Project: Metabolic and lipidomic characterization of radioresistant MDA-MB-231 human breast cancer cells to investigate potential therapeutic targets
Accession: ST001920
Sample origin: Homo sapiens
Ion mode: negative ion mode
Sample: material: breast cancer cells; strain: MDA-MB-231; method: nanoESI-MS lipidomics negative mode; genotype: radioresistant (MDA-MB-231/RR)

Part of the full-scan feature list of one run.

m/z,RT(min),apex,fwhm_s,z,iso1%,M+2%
786.4,0.58,1.6e4,10,1,54,-
788.4,0.58,1.6e4,7,-,-,-
535.3,0.58,9.6e3,1,-,-,-
562.3,0.58,9.5e3,7,-,-,-
807.2,0.58,7.8e3,3,-,-,-
584.4,0.59,1.3e4,6,-,-,-
885.6,0.59,1.1e4,2,-,-,-
562.0,0.59,8.1e3,4,-,-,-
558.9,0.59,7.5e3,11,-,-,-
536.1,0.59,7.4e3,12,-,-,-
563.7,0.60,9.2e3,2,-,-,-
561.3,0.60,7.7e3,2,-,-,-
535.6,0.60,7.5e3,3,-,-,-
585.2,0.60,1.5e4,2,1,59,-
747.6,0.61,8.8e3,2,-,-,-
535.0,0.61,9.6e3,5,-,-,-
562.7,0.62,1.6e4,1,-,-,-
885.6,0.62,1.1e4,3,-,-,-
760.7,0.62,8.8e3,4,1,30,-
561.2,0.62,8.2e3,9,-,-,-
583.0,0.62,7.8e3,6,-,-,-
584.8,0.62,1.7e4,8,-,-,-
760.0,0.62,9.6e3,10,-,-,-
807.9,0.62,8.2e3,5,-,-,-
564.9,0.63,1.3e4,2,-,-,-
563.7,0.63,1.0e4,2,-,-,-
786.3,0.64,1.5e4,9,-,-,-
566.1,0.64,8.3e3,11,-,-,-
584.4,0.64,1.4e4,6,-,-,-
788.3,0.64,1.3e4,9,-,-,-
785.9,0.65,1.4e4,14,-,-,-
885.6,0.65,1.1e4,3,-,-,-
535.2,0.65,1.1e4,5,-,-,-
536.6,0.65,9.6e3,4,-,-,-
536.4,0.65,8.0e3,3,-,-,-
610.5,0.65,7.9e3,10,-,-,-
534.7,0.65,7.3e3,1,-,-,-
887.6,0.65,7.3e3,6,-,-,-
594.2,0.65,1.1e4,8,-,-,-
608.4,0.65,8.9e3,17,-,-,-
